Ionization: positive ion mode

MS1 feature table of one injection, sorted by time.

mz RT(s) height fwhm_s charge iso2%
565.202 761 1.0e1 3 - -
241.890 762 2.9e1 18 - -
153.973 762 1.2e1 3 - -
112.772 762 3.0e0 2 - -
130.964 762 1.4e1 4 - -
110.517 762 7.0e0 9 - -
468.393 763 1.5e1 4 - -
144.989 763 8.1e0 6 - -
510.284 763 6.1e0 3 - -
109.518 763 6.1e0 5 - -
158.961 764 4.2e1 12 - -
113.015 764 2.4e1 9 - -
473.327 764 1.6e1 4 - -
187.974 764 6.1e0 10 - -
109.023 764 3.0e0 6 - -
474.373 764 7.1e0 4 - -
243.889 765 2.0e1 4 - -
124.963 765 6.3e0 11 - -
102.508 765 5.8e0 4 - -
143.961 765 4.1e1 10 - -
407.351 765 1.0e1 4 - -
130.009 765 4.4e0 5 - -
171.988 765 4.1e0 3 - -
141.959 766 3.5e1 4 - -
509.284 766 1.6e1 11 - -
112.961 766 5.2e0 4 - -
337.280 766 4.3e1 5 - -
182.971 766 4.0e1 6 - -
100.013 766 1.7e1 15 - -
313.907 766 1.1e1 6 - -
115.967 767 2.8e1 12 - -
517.367 767 7.1e0 5 - -
169.976 767 5.1e0 2 - -
108.522 767 3.0e0 4 - -
569.208 767 3.0e0 3 - -
241.891 767 2.6e1 3 - -
100.964 767 5.1e0 4 - -
102.034 767 3.0e0 7 - -
114.014 768 8.1e0 9 - -
156.979 768 6.9e0 4 - -
